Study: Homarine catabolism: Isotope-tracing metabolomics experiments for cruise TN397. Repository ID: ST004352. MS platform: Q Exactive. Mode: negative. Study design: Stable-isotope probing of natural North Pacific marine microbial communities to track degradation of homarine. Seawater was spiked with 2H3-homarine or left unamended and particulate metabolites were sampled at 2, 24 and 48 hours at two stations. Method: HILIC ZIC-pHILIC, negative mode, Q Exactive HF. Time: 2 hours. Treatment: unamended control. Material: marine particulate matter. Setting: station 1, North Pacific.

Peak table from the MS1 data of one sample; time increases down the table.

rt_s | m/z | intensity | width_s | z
5 | 112.9982 | 4.0e5 | 5 | -
5 | 115.0390 | 3.4e5 | 6 | -
5 | 99.0553 | 2.9e5 | 9 | -
5 | 112.0030 | 2.8e5 | 3 | -
5 | 63.9914 | 2.4e5 | 9 | -
5 | 62.9842 | 1.2e5 | 13 | -
5 | 185.0103 | 6.2e4 | 6 | -
6 | 133.0398 | 4.3e5 | 3 | -
6 | 116.0244 | 3.9e5 | 3 | -
6 | 84.0192 | 3.8e5 | 4 | -
6 | 112.0394 | 3.8e5 | 4 | -
6 | 89.0134 | 3.7e5 | 3 | -
6 | 96.0556 | 3.6e5 | 4 | -
6 | 98.9548 | 3.5e5 | 9 | -
6 | 138.0664 | 3.5e5 | 4 | -
6 | 126.0300 | 3.3e5 | 3 | -
6 | 135.0304 | 3.0e5 | 3 | -
6 | 189.0778 | 2.9e5 | 3 | -
6 | 154.0615 | 2.7e5 | 6 | -
6 | 126.0187 | 2.6e5 | 3 | -
6 | 135.0555 | 2.6e5 | 3 | -
6 | 173.0463 | 2.6e5 | 3 | -
6 | 128.0344 | 2.5e5 | 5 | -
6 | 202.0732 | 2.3e5 | 3 | -
6 | 115.0027 | 2.0e5 | 7 | -
6 | 159.0305 | 1.5e5 | 5 | -
6 | 140.9647 | 1.2e5 | 3 | -
6 | 112.0143 | 1.1e5 | 9 | -
6 | 115.0292 | 9.8e4 | 7 | -
6 | 129.0183 | 7.2e4 | 11 | -
6 | 176.0573 | 6.1e4 | 24 | -
7 | 100.9846 | 1.3e5 | 6 | -
7 | 61.0267 | 6.3e4 | 4 | -
8 | 61.0360 | 9.4e4 | 21 | -
8 | 117.0911 | 8.6e4 | 42 | -
8 | 103.0139 | 7.5e4 | 5 | -
10 | 211.9463 | 1.1e5 | 5 | -
10 | 225.0894 | 8.5e4 | 4 | -
10 | 273.0767 | 7.2e4 | 14 | -
10 | 61.9613 | 6.9e4 | 10 | -
